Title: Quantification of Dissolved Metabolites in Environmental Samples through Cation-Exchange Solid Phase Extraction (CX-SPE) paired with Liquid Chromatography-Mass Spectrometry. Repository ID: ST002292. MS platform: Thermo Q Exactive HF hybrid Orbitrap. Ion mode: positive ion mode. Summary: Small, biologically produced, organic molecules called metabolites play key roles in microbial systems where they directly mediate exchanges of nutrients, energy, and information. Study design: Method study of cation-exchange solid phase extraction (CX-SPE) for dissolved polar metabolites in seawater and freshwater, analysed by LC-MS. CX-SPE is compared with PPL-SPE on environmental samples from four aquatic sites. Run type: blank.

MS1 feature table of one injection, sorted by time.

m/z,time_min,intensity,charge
442.275,15.03,3.0e4,-
194.998,15.03,2.2e4,-
293.098,15.03,2.2e4,-
251.991,15.03,2.1e4,-
120.957,15.03,1.9e4,-
298.176,15.03,1.8e4,-
103.095,15.03,1.7e4,-
153.957,15.03,1.5e4,-
216.078,15.05,6.3e4,-
492.324,15.05,2.0e4,-
352.260,15.05,1.8e4,-
394.234,15.05,1.8e4,-
604.911,15.05,1.6e4,-
105.045,15.06,5.7e4,-
91.030,15.08,1.5e5,-
159.031,15.08,1.6e4,-
98.985,15.08,1.5e4,-
183.965,15.09,1.3e5,-
220.916,15.09,1.2e5,-
194.085,15.09,9.9e4,-
240.906,15.09,8.5e4,-
377.882,15.09,6.1e4,-
492.876,15.09,5.7e4,-
252.138,15.09,5.4e4,-
398.811,15.09,5.0e4,-
612.826,15.09,4.5e4,-
144.934,15.09,3.7e4,-
727.819,15.09,3.2e4,-
257.128,15.09,2.1e4,-
732.774,15.09,2.0e4,-
259.929,15.09,1.8e4,-
349.118,15.12,1.1e5,1
502.787,15.12,1.1e5,-
278.862,15.12,1.0e5,-
473.976,15.12,9.8e4,-
340.866,15.12,6.8e4,-
158.913,15.12,5.3e4,-
497.832,15.12,4.9e4,-
593.925,15.12,4.7e4,-
622.736,15.12,4.7e4,-
460.814,15.12,4.5e4,-
384.832,15.12,4.2e4,-
617.781,15.12,3.9e4,-
591.404,15.12,2.9e4,-
580.764,15.12,2.7e4,-
742.685,15.12,2.4e4,-
737.729,15.12,2.0e4,-
518.761,15.12,2.0e4,-
303.915,15.12,1.8e4,-
191.018,15.12,1.7e4,-
524.769,15.13,5.2e4,-
713.875,15.13,2.1e4,-
504.783,15.13,2.0e4,-
644.718,15.13,1.8e4,-
374.943,15.13,1.8e4,-
264.892,15.13,1.6e4,-
390.145,15.15,3.3e4,-
272.970,15.16,5.9e4,-
516.876,15.16,3.6e4,-
300.844,15.16,3.0e4,-
448.783,15.16,1.6e4,-
306.852,15.18,1.2e5,-
404.819,15.18,9.2e4,-
396.925,15.18,6.5e4,-
166.916,15.18,4.3e4,-
426.801,15.18,3.2e4,-
418.907,15.18,2.2e4,-
322.826,15.18,2.2e4,-
286.866,15.18,1.9e4,-
318.002,15.18,1.9e4,-
325.897,15.18,1.8e4,-
206.046,15.18,1.7e4,-
222.950,15.18,1.5e4,-
636.823,15.18,1.5e4,-
276.976,15.20,9.1e4,-
298.958,15.20,2.7e4,-
495.958,15.20,2.3e4,-
498.855,15.20,1.6e4,-
346.844,15.22,4.0e4,-
342.901,15.22,1.8e4,-
180.895,15.26,7.2e4,-
376.008,15.26,4.7e4,-
176.140,15.26,1.9e4,-
205.947,15.28,2.0e4,-
105.045,15.30,5.1e4,-
412.816,15.30,2.7e4,-
415.212,15.30,1.7e4,-
399.347,15.30,1.5e4,-
586.051,15.32,2.1e4,-
397.990,15.33,1.7e4,-
464.842,15.33,1.5e4,-
220.887,15.35,3.5e4,-
222.879,15.40,2.7e4,-
360.868,15.42,2.3e4,-
105.045,15.43,5.3e4,-
156.949,15.43,1.9e4,-
289.971,15.50,3.0e4,-
313.996,15.50,1.5e4,-
206.909,15.53,1.5e4,-
420.877,15.55,2.1e4,-
